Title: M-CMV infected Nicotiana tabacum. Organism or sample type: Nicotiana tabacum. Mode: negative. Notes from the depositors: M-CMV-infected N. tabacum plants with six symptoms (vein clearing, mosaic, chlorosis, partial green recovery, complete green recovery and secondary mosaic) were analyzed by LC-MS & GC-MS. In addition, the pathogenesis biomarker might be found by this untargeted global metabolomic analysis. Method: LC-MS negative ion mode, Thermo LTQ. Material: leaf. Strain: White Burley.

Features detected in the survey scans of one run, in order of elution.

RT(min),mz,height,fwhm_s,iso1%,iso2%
3.24,618.5,9.9e2,2,-,-
3.24,742.4,8.6e2,3,50,-
3.24,758.3,7.4e2,5,-,-
3.24,349.3,7.3e2,6,-,-
3.24,636.6,6.4e2,3,-,-
3.24,398.3,6.0e2,3,-,-
3.24,596.5,5.7e2,6,-,-
3.25,571.1,2.6e3,6,-,-
3.25,315.1,1.8e3,3,-,-
3.25,597.5,1.7e3,5,-,-
3.25,573.2,1.6e3,4,41,30
3.25,855.2,7.1e2,4,56,-
3.25,523.3,6.9e2,5,-,-
3.25,805.3,6.5e2,2,-,-
3.25,272.5,6.1e2,8,-,-
3.25,705.4,5.3e2,4,65,-
3.26,237.0,1.3e3,22,-,-
3.26,86.2,9.6e2,28,-,-
3.26,579.4,5.7e2,7,-,-
3.26,731.2,4.7e3,2,43,16
3.26,451.3,1.4e3,4,-,-
3.26,730.5,1.2e3,5,-,-
3.26,578.8,5.5e2,6,-,-
3.27,347.2,1.5e3,2,-,-
3.27,403.2,1.1e3,3,-,-
3.27,480.3,7.7e2,4,-,-
3.27,456.4,6.0e2,3,-,-
3.29,907.2,1.4e3,2,58,23
3.30,144.2,1.4e3,4,-,-
3.30,527.3,1.2e3,3,36,-
3.30,367.2,1.1e3,4,-,-
3.30,209.1,9.1e2,6,-,-
3.30,472.4,6.9e2,4,-,-
3.30,386.4,5.8e2,2,-,-
3.30,338.4,5.4e2,6,-,-
3.31,475.3,1.6e3,2,36,-
3.31,425.2,1.1e3,4,-,-
3.31,217.0,6.1e2,5,-,-
3.31,493.2,5.8e2,3,-,-
3.31,417.3,5.3e3,2,27,-
3.31,521.1,4.3e3,2,33,-
3.31,415.2,2.8e3,5,34,-
3.31,625.4,9.6e2,5,53,-
3.31,316.9,8.5e2,8,-,-
3.31,687.3,7.7e2,5,46,-
3.31,388.5,5.5e2,9,-,-
3.32,429.0,2.6e3,3,26,-
3.32,401.1,1.5e3,4,-,-
3.32,681.0,1.2e3,3,-,-
3.32,479.3,9.0e2,5,-,-
3.32,330.2,8.3e2,4,-,-
3.33,421.3,8.8e2,3,-,-
3.33,323.1,6.5e2,4,-,-
3.33,672.7,6.3e2,3,-,-
3.33,836.7,6.1e2,4,-,-
3.34,576.9,5.8e2,5,-,-
3.35,700.4,9.9e2,3,-,-
3.35,160.2,9.2e2,13,-,-
3.35,720.5,6.7e2,4,-,-
3.35,353.2,5.5e2,25,-,-
3.35,621.4,5.3e2,3,-,-
3.36,618.4,2.6e3,3,24,-
3.36,481.1,1.2e3,4,-,-
3.36,441.3,1.1e3,4,-,-
3.36,404.7,5.8e2,3,-,-
3.37,208.1,3.1e3,2,-,-
3.37,322.1,9.7e2,4,-,-
3.37,265.3,9.3e2,3,-,-
3.37,520.9,4.3e3,2,25,-
3.37,249.2,2.6e3,4,-,-
3.37,197.0,2.2e3,4,-,-
3.37,264.4,1.2e3,5,-,-
3.37,851.3,1.1e3,2,45,-
3.37,559.2,7.4e2,4,-,-
3.37,428.3,5.4e2,8,-,-
3.38,431.1,4.7e3,3,24,-
3.38,447.2,9.4e2,4,-,-
3.38,448.3,6.2e2,7,-,-
3.38,561.2,5.6e2,5,-,-
3.39,146.0,4.3e3,38,-,-
3.39,90.3,3.5e3,4,-,-
3.39,317.4,6.6e2,4,-,-
3.39,314.3,5.7e2,6,-,-
3.39,478.3,5.4e2,7,-,-
3.40,625.2,2.5e3,3,35,-
3.40,223.0,2.1e3,3,-,-
3.40,96.3,1.8e3,6,-,-
3.40,371.2,8.6e2,12,-,-
3.40,439.3,8.3e2,7,-,-
3.40,315.3,7.9e2,5,-,-
3.40,272.9,7.4e2,11,-,-
3.40,240.1,7.3e2,3,-,-
3.40,825.3,7.1e2,2,-,-
3.40,379.1,6.9e2,4,-,-
3.40,685.2,5.5e2,4,-,-
3.40,413.1,5.5e2,3,-,-
3.41,300.2,3.4e3,3,26,9
3.42,356.6,6.7e2,7,-,-
3.43,819.1,2.3e3,4,38,-
3.43,531.3,6.2e2,7,-,-
3.43,980.2,5.3e2,4,-,-
3.43,111.2,1.7e3,8,-,-
3.43,422.3,8.6e2,4,-,-
3.43,517.2,5.5e2,6,-,-
3.43,510.6,5.3e2,4,-,-
3.44,243.1,3.8e3,3,-,-
3.44,245.0,3.1e3,3,21,-
3.44,921.1,1.8e3,3,44,22
3.44,569.3,1.8e3,3,29,-
3.44,263.2,1.2e3,3,-,-
3.45,859.3,8.6e2,3,-,-
3.45,619.0,6.3e2,6,53,-
3.46,343.2,4.0e3,4,18,-
3.46,479.3,1.0e3,4,-,-
3.46,453.4,9.0e2,3,-,-
3.46,393.2,8.5e2,7,-,-
3.46,307.2,7.7e2,12,-,-
3.46,518.2,7.6e2,3,-,-
3.46,291.2,6.7e2,2,-,-
3.46,709.4,5.6e2,7,-,-
3.47,954.1,1.9e3,3,58,-
3.47,402.1,1.7e3,2,-,-
3.47,404.1,1.2e3,2,-,-
3.47,221.1,1.2e3,3,-,-
3.47,477.2,7.6e2,4,-,-
3.47,538.9,7.0e2,4,-,-
3.47,610.5,5.8e2,5,-,-
3.47,609.5,5.6e2,3,-,-
3.47,826.4,5.6e2,3,-,-
3.48,454.5,2.0e3,3,-,-
3.48,803.4,8.0e2,3,-,-
3.48,142.2,3.8e3,2,-,-
3.48,519.2,1.7e3,5,-,-
3.48,252.1,1.6e3,3,-,-
3.48,141.1,1.5e3,15,-,-
3.48,608.5,7.8e2,6,-,-
3.48,462.4,6.4e2,7,-,-
3.48,476.8,5.7e2,10,-,-
3.49,444.4,1.5e3,3,-,-
3.49,514.4,1.4e3,3,-,-
3.49,315.2,1.4e3,4,-,-
3.49,354.5,1.3e3,3,-,-
3.49,463.3,1.1e3,5,-,-
3.49,220.4,9.7e2,11,-,-
3.49,577.3,7.0e2,16,-,-
3.50,519.1,3.9e3,4,29,21
3.50,337.2,9.0e2,4,-,-
3.50,356.3,8.8e2,9,-,-
3.50,612.0,7.7e2,5,-,-
3.50,516.6,7.3e2,3,-,-
3.50,560.6,6.8e2,6,-,-
3.50,323.1,5.4e2,6,-,-
3.51,601.0,2.5e3,2,40,-
3.51,355.2,1.7e3,3,-,-
3.51,295.2,8.4e2,6,-,-
3.51,525.3,6.9e2,5,-,-
3.51,381.3,6.7e2,7,-,-
3.51,319.5,6.4e2,8,-,-
3.51,715.3,6.4e2,7,-,-
3.51,578.1,5.6e2,6,-,-
3.51,390.3,5.5e2,8,-,-
3.52,486.2,4.9e3,2,26,-
3.52,517.4,3.0e3,2,28,-
3.52,684.3,2.4e3,3,46,25
3.52,549.4,2.1e3,4,37,19
3.52,365.3,1.0e3,3,-,-
3.52,666.5,1.0e3,3,67,-
3.52,456.3,8.9e2,5,-,-
3.52,671.2,8.1e2,3,40,-
3.52,536.3,6.2e2,6,-,-
3.52,600.3,5.3e2,6,-,-
3.53,647.3,1.3e3,3,41,-
3.53,669.3,9.8e2,3,-,-
3.53,663.3,9.5e2,4,-,-
3.53,505.5,6.1e2,4,-,-
3.53,458.3,5.3e2,9,-,-
3.53,383.1,2.1e3,2,-,-
3.53,442.4,1.6e3,2,-,-
3.53,154.1,1.3e3,4,-,-
3.53,362.1,6.5e2,2,-,-
3.53,427.1,6.0e2,6,-,-
3.54,144.1,3.1e3,3,-,-
3.54,343.3,2.6e3,3,-,-
3.54,328.3,1.2e3,3,-,-
3.54,509.4,9.8e2,3,-,-
3.54,330.3,9.7e2,3,-,-
3.54,335.1,8.3e2,4,-,-
3.54,321.3,8.1e2,3,-,-
3.54,258.9,7.2e2,17,-,-
3.54,378.3,6.3e2,4,-,-
3.55,884.4,1.0e3,2,-,-
3.55,819.3,6.6e2,3,-,-
3.55,649.2,5.5e2,5,-,-
3.56,314.3,1.4e3,3,-,-
3.56,195.1,1.1e3,4,-,-
3.56,400.9,9.3e2,7,-,-
3.56,272.4,7.3e2,4,-,-
3.56,388.9,6.2e2,9,-,-
3.56,334.3,5.3e2,5,-,-
3.57,241.0,2.0e3,4,-,-
3.57,312.9,6.2e2,5,-,-
3.58,169.1,3.2e3,3,-,-
3.58,355.2,1.9e3,4,-,-
3.58,731.0,1.6e3,4,-,-
3.58,435.3,1.3e3,2,-,-
3.58,573.4,9.7e2,4,-,-
3.58,585.0,7.8e2,3,53,-
3.59,507.4,1.9e3,3,47,-
3.59,189.1,1.6e3,3,-,-
3.59,286.2,1.3e3,2,-,-
3.59,490.4,1.2e3,4,-,-
3.59,522.3,8.7e2,3,-,-
3.59,334.7,7.8e2,5,-,-
3.59,730.6,5.7e2,4,-,-
3.59,463.1,3.1e3,3,26,-
3.59,851.4,2.3e3,5,-,-
3.59,623.3,1.6e3,3,43,-
3.59,273.0,7.9e2,18,-,-
3.59,386.5,5.8e2,12,-,-
3.59,416.4,5.6e2,11,-,-
3.60,239.0,3.4e3,3,-,-
3.60,535.3,9.9e2,7,-,-
3.60,564.4,7.4e2,4,-,-
3.60,348.2,5.5e2,6,-,-
3.61,983.3,3.4e3,6,52,22
3.61,422.2,1.5e3,2,38,-
3.61,401.2,9.1e2,5,-,-
3.61,424.2,8.5e2,2,-,-
3.61,616.4,8.2e2,3,-,-
3.61,326.5,7.3e2,7,-,-
3.61,833.2,6.8e2,4,-,-
3.61,436.3,6.0e2,11,-,-
3.62,373.1,1.6e3,6,40,-
3.62,394.3,8.6e2,4,-,-
3.62,938.2,8.3e2,3,-,-
3.62,820.4,7.2e2,3,-,-
3.62,364.2,7.0e2,3,-,-
3.62,804.4,6.4e2,3,-,-
3.62,617.4,5.9e2,2,-,-
3.63,789.3,2.2e3,3,-,-
3.63,250.9,1.8e3,24,-,-
3.63,657.3,7.8e2,3,-,-
3.63,578.6,6.9e2,3,-,-
3.63,194.1,6.1e2,8,-,-
3.63,565.6,5.9e2,3,-,-
3.64,852.4,1.0e3,5,-,-
3.64,511.3,6.3e2,6,-,-
3.64,579.3,5.6e2,5,-,-
3.64,228.2,5.0e3,2,-,-
3.64,413.2,3.8e3,2,29,-
3.64,215.2,2.6e3,2,-,-
3.64,494.0,1.7e3,2,-,-
3.64,601.1,1.6e3,2,34,-
3.64,371.4,1.4e3,3,-,-
3.64,379.2,1.4e3,3,32,-
3.64,315.1,1.3e3,4,-,-
3.64,393.4,9.9e2,2,-,-
3.64,331.2,9.5e2,3,-,-
3.64,216.1,8.8e2,3,-,-
3.64,515.1,8.5e2,5,-,-
3.64,410.4,7.8e2,3,-,-
3.64,372.4,7.0e2,12,-,-
3.64,513.4,6.3e2,12,-,-
3.64,479.4,6.2e2,5,-,-
3.64,280.6,5.6e2,4,-,-
3.65,895.6,1.7e3,3,-,-
3.65,128.1,9.2e2,38,-,-
3.65,542.8,8.5e2,11,-,-
3.65,881.1,8.0e2,5,-,-
3.65,489.4,7.5e2,7,-,-
3.65,533.2,6.1e2,14,-,-
3.65,348.4,5.5e2,14,-,-
3.66,856.5,3.3e3,2,82,-
3.66,90.2,3.2e3,35,-,-
3.66,461.4,3.1e3,2,37,-
3.66,468.4,2.9e3,2,26,-
3.66,858.7,2.3e3,3,52,-
3.66,885.0,2.3e3,2,35,-
3.66,471.4,2.0e3,3,-,-
3.66,859.2,1.9e3,3,-,-
3.66,896.4,1.5e3,2,-,-
3.66,742.4,1.5e3,5,-,-
3.66,700.4,1.3e3,4,-,-
3.66,488.4,1.1e3,5,-,-
3.66,178.3,1.1e3,3,-,-
3.66,926.7,9.2e2,2,25,-
3.66,277.3,8.9e2,3,-,-
3.66,882.2,8.3e2,3,-,-
3.66,906.3,6.9e2,2,-,-
3.66,361.3,6.5e2,7,-,-
3.66,381.4,5.5e2,4,-,-
3.66,916.9,5.3e2,6,-,-
3.67,483.4,3.4e3,2,37,-
3.67,407.2,1.4e3,3,-,-
3.67,882.9,9.6e2,3,-,-
3.67,598.2,7.1e2,4,-,-
3.67,853.4,6.9e2,9,-,-
3.67,872.2,5.3e2,3,-,-
3.67,309.3,5.2e2,9,-,-
3.68,446.4,3.1e3,2,26,-
3.68,324.1,1.1e3,3,-,-
3.68,289.3,9.4e2,2,-,-
3.68,376.3,7.9e2,3,-,-
3.68,334.3,6.6e2,5,-,-
3.68,736.4,6.0e2,5,-,-
3.68,604.4,5.8e2,7,-,-
3.68,599.2,5.7e2,16,-,-
3.69,221.1,3.9e3,2,24,-
3.69,602.9,2.5e3,1,-,-
3.69,720.3,2.2e3,3,51,-
3.69,499.4,1.2e3,6,47,-
3.69,349.3,1.2e3,3,-,-
3.69,181.1,1.1e3,57,-,-
3.69,264.4,8.6e2,5,-,-
3.69,585.3,6.2e2,5,-,-
3.69,505.4,5.4e2,10,-,-
3.69,851.3,1.7e3,2,-,-
3.69,838.5,1.0e3,3,-,-
3.69,420.3,7.8e2,2,-,-
3.69,355.2,6.9e2,3,-,-
3.69,400.4,6.1e2,14,-,-
3.70,517.3,1.6e3,3,-,-
3.70,565.1,8.9e2,5,-,-
3.70,265.1,7.9e2,7,-,-
3.70,743.4,7.2e2,5,-,-
3.70,758.4,5.7e2,6,48,-
3.70,765.4,5.4e2,4,-,-
3.71,449.3,2.0e3,6,-,-
3.71,542.3,9.8e2,4,-,-
3.71,375.2,6.9e2,6,-,-
3.72,819.4,2.4e3,5,-,-
3.72,508.5,7.4e2,6,-,-
3.72,258.5,6.7e2,3,-,-
3.72,268.2,5.6e2,16,-,-
3.72,673.1,5.2e2,6,-,-
3.73,509.4,4.4e3,2,30,17
3.73,485.3,1.5e3,4,49,-
3.73,884.5,1.2e3,3,66,-
3.73,526.3,9.5e2,3,-,-
3.73,595.3,8.4e2,8,-,-
3.73,378.5,7.5e2,8,-,-
3.73,501.3,7.0e2,4,-,-
3.73,364.5,6.4e2,17,-,-
3.73,306.4,5.5e2,7,-,-
3.73,749.3,5.4e2,4,-,-
3.74,339.2,1.7e3,3,34,-
3.74,891.1,1.4e3,3,-,-
3.74,388.4,5.2e2,9,-,-
3.74,267.0,1.2e3,7,-,-
3.74,600.3,9.5e2,4,-,-
3.74,632.5,7.4e2,2,-,-
3.74,316.7,5.9e2,4,-,-
3.74,305.0,5.9e2,4,-,-
3.74,613.1,5.5e2,4,-,-
3.75,405.1,8.5e2,6,-,-
3.75,625.0,8.4e2,5,-,-
3.75,259.0,7.2e2,5,-,-
3.75,965.5,5.9e2,4,-,-
3.76,253.2,3.4e3,2,-,-
3.76,321.2,2.9e3,3,24,-
3.76,243.1,2.4e3,7,-,-
3.76,224.2,7.8e2,8,-,-
3.76,592.3,6.0e2,4,-,-
3.76,270.2,6.0e2,14,-,-
3.76,406.4,5.8e2,8,-,-
3.77,938.2,4.7e3,2,57,15
3.77,587.5,3.2e3,2,29,14
3.77,291.2,2.9e3,2,27,-
3.77,293.2,1.3e3,3,-,-
3.77,307.2,1.1e3,4,-,-
3.77,424.4,9.0e2,2,-,-
3.77,316.2,8.8e2,6,-,-
3.77,391.2,8.0e2,4,-,-
3.77,351.3,7.3e2,4,-,-
3.77,639.4,6.2e2,3,-,-
3.77,617.3,5.8e2,4,-,-
3.78,337.3,2.2e3,3,35,-
3.78,576.5,1.4e3,2,-,-
3.78,593.3,8.2e2,5,-,-
3.78,809.3,7.6e2,4,-,-
3.78,108.1,7.2e2,51,-,-
3.78,383.2,6.9e2,5,-,-
3.78,466.5,6.8e2,5,-,-
3.78,538.8,5.8e2,5,-,-
3.78,434.4,5.8e2,4,-,-
3.79,289.2,4.3e3,3,17,-
3.79,444.4,2.4e3,2,-,-
3.79,111.2,2.0e3,12,-,-
3.79,349.3,1.5e3,4,-,-
3.79,373.1,1.5e3,3,-,-
3.79,387.2,1.2e3,3,-,-
3.79,350.5,7.9e2,4,-,-
3.79,601.2,7.4e2,6,-,-
3.79,539.4,5.3e2,4,-,-
3.79,461.3,1.7e3,3,-,-
3.79,983.2,1.4e3,3,45,-
3.79,698.4,1.1e3,3,-,-
3.79,696.3,1.1e3,2,-,-
3.79,533.3,9.6e2,4,-,-
3.79,428.4,7.4e2,5,-,-
